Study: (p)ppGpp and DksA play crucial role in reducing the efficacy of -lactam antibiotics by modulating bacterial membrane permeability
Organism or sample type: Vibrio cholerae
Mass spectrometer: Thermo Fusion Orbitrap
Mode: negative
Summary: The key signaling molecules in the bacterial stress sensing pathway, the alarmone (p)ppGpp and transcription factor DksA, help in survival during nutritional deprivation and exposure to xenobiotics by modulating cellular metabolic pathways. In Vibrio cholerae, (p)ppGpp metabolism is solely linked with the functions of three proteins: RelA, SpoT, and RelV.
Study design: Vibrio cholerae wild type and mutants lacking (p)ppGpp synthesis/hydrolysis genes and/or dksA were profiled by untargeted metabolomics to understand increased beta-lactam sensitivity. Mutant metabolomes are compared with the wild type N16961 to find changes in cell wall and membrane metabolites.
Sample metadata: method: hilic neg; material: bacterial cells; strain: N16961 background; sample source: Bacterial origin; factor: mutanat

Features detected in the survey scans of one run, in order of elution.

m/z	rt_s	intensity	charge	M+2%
135.031	577	6.4e3	-	-
220.793	577	5.7e3	-	-
98.967	579	5.0e4	-	-
548.816	579	1.2e4	-	-
154.947	579	5.3e3	-	-
135.895	579	4.9e3	-	-
630.820	582	6.5e3	-	-
530.850	582	6.4e3	-	-
486.816	584	5.5e3	-	-
444.823	586	6.9e3	-	-
468.868	586	5.5e3	-	-
654.864	586	5.3e3	-	-
412.883	587	7.8e3	-	-
241.181	587	6.7e3	-	-
372.813	589	5.1e3	-	-
388.838	591	7.3e3	-	-
191.108	591	6.8e3	-	-
246.872	591	6.5e3	-	-
310.851	593	1.3e4	-	-
408.828	593	1.0e4	-	-
279.233	593	6.8e3	-	-
90.936	593	6.2e3	-	-
151.051	593	5.2e3	-	-
108.902	595	4.1e4	-	-
74.025	595	1.1e4	-	-
624.746	595	5.1e3	-	-
133.014	596	5.2e4	-	-
312.849	596	6.2e3	-	-
510.795	596	5.1e3	-	-
115.076	598	3.1e4	-	-
352.862	598	2.2e4	-	-
452.837	598	8.6e3	-	-
606.776	598	5.5e3	-	-
299.003	598	5.1e3	-	-
87.020	598	4.9e3	-	-
98.967	600	5.2e4	-	-
334.896	600	1.6e4	-	-
442.826	600	6.8e3	-	-
378.904	600	6.1e3	-	-
180.840	603	9.5e3	-	-
